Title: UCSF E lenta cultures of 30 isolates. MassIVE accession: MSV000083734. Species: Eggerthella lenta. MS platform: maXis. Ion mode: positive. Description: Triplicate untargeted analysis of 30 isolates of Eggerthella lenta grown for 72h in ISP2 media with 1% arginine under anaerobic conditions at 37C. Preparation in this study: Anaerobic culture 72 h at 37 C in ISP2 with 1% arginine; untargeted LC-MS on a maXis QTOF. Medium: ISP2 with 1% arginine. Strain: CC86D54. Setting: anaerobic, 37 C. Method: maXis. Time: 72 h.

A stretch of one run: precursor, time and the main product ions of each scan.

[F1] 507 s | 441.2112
Abundant: 441.2089,439.2412,352.6750,312.1536,311.1462,309.1441,255.1185,252.1321,251.1237,243.0204,223.0946,197.0798,193.0865,183.0647,151.0745,150.0573,137.0564,124.0465,123.0772,123.0433,121.0626,97.0672.

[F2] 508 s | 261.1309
Abundant: 261.1328. Less abundant: 244.1229,233.1646,217.8452,200.1749,175.9891,167.0707,160.9545,160.0847,155.1058,119.0866,111.8648,92.9725.

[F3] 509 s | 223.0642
Abundant: 223.0626,207.0367,191.0020. Less abundant: 210.0205,209.0289,208.0399,207.0948,205.1265,201.9745,200.9744,196.9718,194.0076,189.0201,187.9584,182.9628,159.9432,153.9585,150.0888,140.9659,138.0713,131.0730,85.9433.

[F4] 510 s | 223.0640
Abundant: 223.0617,209.0136,207.0336,200.9696,191.0008,182.9627,137.9643. Less abundant: 211.0081,210.0132,208.0370,207.1046,192.9991,183.9710,180.9709,171.9624,169.9549,169.0437,155.9743,153.9582,143.9586,140.1586,96.9393.

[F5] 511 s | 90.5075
Abundant: 88.0040. Less abundant: 89.0018,87.0143,83.9953,78.9966,77.9339,76.8958. Low abundance: 78.9451.

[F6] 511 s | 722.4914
Abundant: 686.4359,685.4393,664.4517,663.4522,607.3881,495.2712,439.2047. Less abundant: 665.4612,551.3290,496.2728,440.2019,387.1971,383.1379,377.1907,341.1621,327.0767,265.1038,255.1205,251.0440,197.0797,123.0399,119.0927.

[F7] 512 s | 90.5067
Abundant: 88.0047,83.9954,78.9989. Less abundant: 87.0057.

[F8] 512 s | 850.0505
Abundant: 807.9970. Less abundant: 850.0440,847.4722,808.9897,675.9802,583.9811,563.9615,442.0009,405.3050,337.9498,335.2164,319.9360,293.1378,253.1431,245.9362,229.9173,228.9127,197.0779,193.0867,179.0730,175.9904,167.9389.

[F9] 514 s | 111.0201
Abundant: 98.0040,97.0096,89.0022,88.0040,78.9986. Less abundant: 109.0181,107.0128,106.0154,101.0119,100.0140,98.9974,93.0017,83.9952,79.9977. Low abundance: 105.9854,104.0083,100.0002,97.9734,97.0593,91.0039,84.9929,84.0507.

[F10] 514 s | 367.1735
Abundant: 367.1693,365.1995,365.1554,355.0730,237.1124,221.1134,137.0584,123.0426. Less abundant: 306.1775,295.1264,262.1946,251.1730,249.1830,235.1392,201.0932,193.0838,163.1534,141.1244,135.0448,83.0877,81.9727,81.0698.

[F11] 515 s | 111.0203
Abundant: 106.0149,98.0044,97.0095,88.0043,78.9990. Less abundant: 109.0204,100.0141,93.0016,89.0024,83.9959,79.9966. Low abundance: 111.0212,107.0157,101.9898,101.0090,100.1028,99.8506,99.0020,98.9629,92.0039,79.9763.

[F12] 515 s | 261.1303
Abundant: 261.1273. Less abundant: 246.9908,233.8971,220.0109,217.0339,193.1237,183.1385,183.1022,175.0034,157.0860,155.1052,152.0034,123.0450,121.0945,113.0591,107.0842,95.0842,87.9408. Low abundance: 162.1031,142.0724.

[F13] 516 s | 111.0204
Abundant: 98.0033,97.0095,89.0019,88.0046,78.9991. Less abundant: 109.0196,106.0162,101.0125,100.0120,93.0015,91.0105,89.9995,83.9955,79.9964. Low abundance: 111.0221,107.0149,104.9536,98.9964,93.9986,84.9966,84.9457,83.9701.

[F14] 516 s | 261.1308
Abundant: 261.1306. Less abundant: 245.1908,237.1216,225.0488,218.9164,208.9700,204.0920,196.9566,189.0963,145.0698,133.9732,123.0824,109.0627,101.0620,97.0626,95.0840,93.0703. Low abundance: 209.9429,176.9844,148.0910,105.0686.

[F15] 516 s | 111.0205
Abundant: 97.0093,88.0040,78.9992. Less abundant: 109.0190,106.0153,100.0128,98.0041,89.0011,83.9971,79.9968. Low abundance: 109.0984,107.0116,101.0086,98.9989,98.9600,97.9537,93.9986,93.0016,84.9938,83.0820.

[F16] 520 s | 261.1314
Abundant: 261.1291. Less abundant: 254.8973,249.8936,236.9044,223.0550,213.8794,201.1645,192.9378,161.0715,131.0846,101.0613,95.0868. Low abundance: 220.8672.

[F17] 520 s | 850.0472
Abundant: 807.9979. Less abundant: 850.0461,809.0010,675.9783,655.9730,299.9362,247.1185,245.9395,227.9259,197.0833,123.0422. Low abundance: 848.4902,807.9040,693.9706,681.3275,564.9584,487.4212,427.2010,337.1619,236.9592,230.9296,228.9070.

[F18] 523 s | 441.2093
Abundant: 441.2118,439.2640,439.2345,439.1908,295.1538,253.1180,237.1070,137.0993,123.0411. Less abundant: 291.1606,265.0940,251.1277,209.1144,209.0796,193.0803,183.0663,181.0862,161.1252,137.0581,123.0827,121.0598,111.0805.

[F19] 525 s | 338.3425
Abundant: 338.3383,226.2177,221.1110,193.0806,158.1066,109.1011,97.0997. Less abundant: 321.3153,319.2725,303.3110,263.1747,249.1425,223.1287,184.1760,180.0408,167.0740,135.1166,125.0975,123.0816,100.0744,97.0624,89.0748.

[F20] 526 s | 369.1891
Abundant: 369.1908,367.1722,237.1151,183.0606,123.0418. Less abundant: 367.2126,357.0727,355.0700,323.2460,295.1160,293.1314,287.0146,282.1416,237.0936,207.0009,181.0819,179.1069,179.0725,177.0855,137.0561,135.0765,95.0432.

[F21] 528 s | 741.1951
Abundant: 415.0343,359.0312,299.0619,281.0514,149.0440,147.0671,137.0576. Less abundant: 739.3783,739.3256,430.0854,429.0836,361.0350,326.9661,300.0657,285.0121,282.0486,265.0121,239.0906,225.0429,221.0883,211.0948,150.0510.

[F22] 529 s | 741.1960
Abundant: 429.0878,299.0629,281.0507,149.0449. Less abundant: 504.1092,503.1112,431.0909,430.0894,415.0403,359.0300,355.0699,341.0158,301.0629,300.0639,282.0533,265.0201,239.0969,225.0465,221.0846,207.0327,167.0552,147.0659.

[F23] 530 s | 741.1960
Abundant: 429.0898,359.0285,299.0628,281.0513. Less abundant: 504.1092,503.1106,415.0381,355.0729,341.0221,326.9659,301.0623,300.0623,283.0471,282.0508,266.9984,239.0931,225.0445,221.0838,207.0329,167.0550,149.0465,147.0658.

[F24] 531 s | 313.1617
Abundant: 313.1616. Less abundant: 311.1861,299.0585,237.1121,223.0615,221.1177,208.0266,207.0290,206.9670,193.0785,187.0562,183.0652,181.0834,165.0892,164.0751,127.1124,123.0768,113.0607,111.1193,101.0608,98.9749,95.0463.

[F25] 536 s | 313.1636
Abundant: 313.1629,311.1528,223.0655,181.0848. Less abundant: 254.1897,226.0336,217.1605,207.0340,197.1154,197.0723,191.0022,183.0643,163.0826,155.1017,138.0639,137.0555,125.0614,125.0205,123.0840,123.0424,101.0601,85.0670.

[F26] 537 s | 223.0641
Abundant: 223.0660,209.0130,207.0334. Less abundant: 210.0107,208.0282,201.9697,198.9607,195.1433,192.9795,190.9944,182.9589,180.9817,177.9846,177.9555,170.9657,161.1315,155.9710,126.0530,123.1154,113.0591,102.9455,96.0878.

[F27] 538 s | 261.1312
Abundant: 261.1311. Less abundant: 217.1222,191.1146,177.0885,169.0889,161.0977,154.9764,152.0548,144.9788,142.9667,132.1055,125.0258,123.0788,97.0665.

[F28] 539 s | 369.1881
Abundant: 369.1904,367.1734,285.0103,209.0809,193.0807,123.0413. Less abundant: 367.2101,355.0590,267.0093,253.1014,237.1187,195.1047,183.0957,181.0809,170.0857,134.1035,130.1578,124.0855,123.1201,109.1005,96.0477,95.0476.

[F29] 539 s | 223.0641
Abundant: 223.0643,209.0141,207.0336,191.0014,182.9601. Less abundant: 217.0114,206.9976,201.9763,200.9702,182.0553,179.1130,177.9581,165.1373,162.9644,156.9883,153.9577,139.0771,138.9735,124.0786,96.9762,93.0691,81.0681.

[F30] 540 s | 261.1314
Abundant: 261.1347. Less abundant: 259.1103,243.8971,242.0727,218.0888,176.1183,157.0122,153.0278,151.1097,123.0718,122.8673,113.0566,103.0177. Low abundance: 259.2787.

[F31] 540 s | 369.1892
Abundant: 369.1883,367.1725,355.0700,295.1566,237.1077,209.0815,123.0808,97.0630. Less abundant: 337.1299,285.0078,281.1444,215.0335,197.0826,195.1045,181.0789,176.9840,164.0809,137.1325,125.0544,123.0411,99.0426,81.0320.

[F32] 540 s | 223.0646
Abundant: 223.0627,209.0120,207.0321. Less abundant: 208.0348,205.0923,202.1159,191.0004,189.9925,189.9742,182.9645,180.1364,179.0732,169.9417,168.0276,155.9765,151.0288,149.1307,144.9756,137.0161,133.0159,107.0893,83.0846.

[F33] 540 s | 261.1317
Abundant: 261.1329. Less abundant: 223.0671,218.1101,201.1091,179.0071,115.0717,101.0581,99.0887,97.0679. Low abundance: 196.0673,186.1079,182.1939,171.1174,163.0768.

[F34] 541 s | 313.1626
Abundant: 313.1598,311.1511,223.0637,181.0811,137.0601,123.0410. Less abundant: 311.1850,237.1122,225.0411,211.1021,207.0968,207.0331,201.1344,191.0040,183.0639,138.0644,125.0956,125.0206,123.0801,121.1032,109.1021,80.0223.

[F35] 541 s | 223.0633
Abundant: 223.0626,209.0102,207.0340,191.0026. Less abundant: 214.1798,210.0098,209.9166,208.0355,196.9729,191.9938,187.1489,175.9717,146.8570,137.0923,126.0630,119.9975,115.0565,114.9973,114.9618,105.0702,80.9486,79.0532.

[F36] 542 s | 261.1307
Abundant: 261.1314. Less abundant: 219.1452,207.1041,163.1118,162.0780,126.0623,121.0995,101.0600. Low abundance: 259.2116,240.0524,230.1943,219.1761,196.1707,185.0799,132.9695.

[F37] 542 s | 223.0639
Abundant: 223.0618,209.0095,208.0426,207.0361,191.0023. Less abundant: 211.0573,211.0009,208.1405,200.9673,195.1210,187.1558,182.9603,165.0892,154.0731,151.0717,151.0283,148.1167,143.9571,135.0799,133.0177,116.9263,115.9654.

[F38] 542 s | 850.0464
Abundant: 807.9998. Less abundant: 850.0556,848.4122,809.0046,675.9674,543.9615,299.9231,297.1278,255.1232,253.1033,249.1111,228.9062,227.9295,223.0966,181.0824,179.0629,123.0436,97.0642. Low abundance: 246.9188,225.9258,210.9237,175.9903.

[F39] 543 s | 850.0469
Abundant: 808.0045,245.9386,123.0403. Less abundant: 850.0533,846.4158,808.9982,675.9957,513.2925,442.0010,371.1631,248.9172,247.9299,236.9637,227.9266,215.1109,212.9189,181.0844,177.0919,175.9889,165.0523,137.0576,109.1001.

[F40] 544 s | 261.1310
Abundant: 261.1330. Less abundant: 259.1519,224.0167,191.8627,183.1064,164.0433,155.1118,143.9750. Low abundance: 207.1014,136.0898,111.0434,95.8566,84.0635.

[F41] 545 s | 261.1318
Abundant: 261.1315. Less abundant: 246.9055,223.0645,185.9912,155.1066,97.0662. Low abundance: 200.0240,163.1120,123.0774,121.0119,105.0655.

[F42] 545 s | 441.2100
Abundant: 441.2073,439.2291,137.0564,123.0404. Less abundant: 439.1980,347.1823,309.1599,255.1183,251.1258,249.2220,239.1230,237.1104,219.1053,211.0943,209.0776,195.0999,179.1014,175.1087,153.0551,124.0488,123.0818,119.0846.

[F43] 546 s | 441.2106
Abundant: 439.2158,369.1930,311.1454,295.1572,256.1209,255.1197,253.1057,237.1052,225.0723,191.1008,183.1001,183.0618,181.0886,165.0511,163.1108,139.0780,137.0976,137.0622,123.0836,123.0410,109.1015,97.0653.

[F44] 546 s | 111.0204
Abundant: 97.0093,88.0042. Less abundant: 109.0196,106.0151,101.0117,100.0137,98.9986,98.0046,89.0031,83.9961,78.9994. Low abundance: 111.0192,107.0131,105.9908,105.9182,93.9988,93.0052,90.9537,90.0021,83.9802,80.9942,79.9960.

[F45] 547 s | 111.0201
Abundant: 98.0041,97.0093,88.0038,78.9998. Less abundant: 107.0118,106.0151,101.0127,100.0121,98.9990,89.0020,84.9941,83.9969. Low abundance: 111.0195,109.0209,100.1161,98.9621,97.9808,91.0494,91.0080,83.0846,79.9972.

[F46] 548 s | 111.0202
Abundant: 97.0094,88.0040,78.9980. Less abundant: 106.0138,100.0134,98.0028,93.0015,91.0077,89.0002,83.9973. Low abundance: 103.9559,98.0407,84.9421,82.0476,79.9929.

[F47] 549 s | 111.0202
Abundant: 97.0094,88.0041,78.9981. Less abundant: 109.0184,106.0143,101.0108,100.0146,98.9975,98.0006,93.9984,89.0009,79.9979. Low abundance: 105.9963,98.9603,92.9997,91.9973,83.0485,80.9948.

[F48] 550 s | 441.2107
Abundant: 441.2114,439.2290,237.1047,197.0768,195.1000,195.0637,181.0835,179.1032,153.0943,137.0602,123.0763,123.0412,121.0630,95.0860,81.0702. Less abundant: 426.2646,311.1477,193.1237,137.1317,116.0811,99.0445,85.0273.

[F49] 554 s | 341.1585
Abundant: 341.1560,339.1832,123.0788. Less abundant: 339.1424,321.2772,267.1306,255.1190,253.1181,213.1165,209.0757,191.1839,189.1672,181.0904,179.0660,163.0802,155.0712,125.0222,123.0412,115.0752,111.0810,109.0638,81.0683.

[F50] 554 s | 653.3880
Abundant: 653.3885. Less abundant: 651.3214,335.1505,329.1579,323.1505,311.1534,279.1240,278.1134,268.1403,265.1785,255.1243,249.1103,209.0800,205.0439,157.0916,123.0792,123.0420,121.1047,109.0638,101.0602,99.0458,97.0618.

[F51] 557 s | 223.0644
Abundant: 223.0635,209.0102,207.0307,191.0007,187.1450. Less abundant: 221.1142,211.0094,208.0256,188.9692,176.9872,167.1064,165.0898,145.1043,141.9379,137.9619,132.9554,129.0713,123.0832,120.9675,115.9647,96.9355,81.0706.

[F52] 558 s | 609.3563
Abundant: 609.3624. Less abundant: 607.4634,607.3459,323.1518,253.1072,195.1002,131.0729,123.0786,123.0424,121.1030,109.0995,95.0456. Low abundance: 330.1644,295.1192,279.1173,277.1971,242.0397,189.0132,168.0865,135.0794,101.0723,100.0474.

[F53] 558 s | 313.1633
Abundant: 313.1657,223.0618,171.1002,139.0760,123.0410,113.0645,109.0997,95.0463. Less abundant: 311.1514,311.1171,239.1283,237.1128,225.0404,219.1021,197.0778,137.0560,135.1208,124.1173,122.1040,111.0797,99.0400,83.0089.

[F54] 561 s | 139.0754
Abundant: 139.0737. Less abundant: 121.0997,121.0766,116.9707,115.9646,108.0422,98.0982,97.0668,75.9435. Low abundance: 130.9517,123.0656.

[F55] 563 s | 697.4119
Abundant: 697.4132. Less abundant: 695.3411,291.1171,211.0968,209.0807,197.0773,182.0930,137.0598,123.0828. Low abundance: 431.2353,430.3105,405.2603,385.1841,361.2790,311.2940,311.1474,193.0865,181.0835,125.0681,124.0453,99.0477,93.0735.

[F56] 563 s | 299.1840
Abundant: 299.1868,97.0662. Less abundant: 285.0470,284.0272,281.0545,279.2250,266.9994,256.2676,254.1846,219.1435,193.1387,191.0016,177.1252,169.1280,169.0810,163.1146,138.0600,123.0824,123.0415,117.0761,113.0577,85.0297.

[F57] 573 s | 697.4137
Abundant: 697.4146. Less abundant: 695.3629,419.2343,411.2442,371.2082,341.1625,329.1606,311.2932,211.0952,137.0550,135.0808,123.0821,123.0437,105.0035,101.0592,97.0646. Low abundance: 327.1870,307.1461,267.1275,247.0917,163.0719,109.0650.

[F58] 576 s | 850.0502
Abundant: 808.0018. Less abundant: 809.0089,676.9831,675.9931,563.9584,319.9279,246.9240,245.9373,243.9612,236.9579,228.9173,227.9288,225.9305,197.0761,175.9908,140.0809,123.0413. Low abundance: 707.3132,174.9916,149.9461,137.1288,123.0789.

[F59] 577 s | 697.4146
Abundant: 697.4167. Less abundant: 695.3647,491.2540,395.1703,311.2923,255.1215,251.0889,123.0812,123.0438,109.1024,95.0104. Low abundance: 545.4953,427.2211,295.1568,269.1359,257.1312,253.1409,210.1176,209.0080,183.0651,127.0749,97.0614.

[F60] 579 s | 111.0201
Abundant: 97.0095,88.0042,78.9990. Less abundant: 109.0201,106.0144,101.0118,100.0147,98.0033,94.0005,93.0024,92.0073,89.0021,83.9984,79.9962. Low abundance: 107.0108,99.0043,98.9640,96.9526,91.0078,89.1131,86.9395,84.9986.
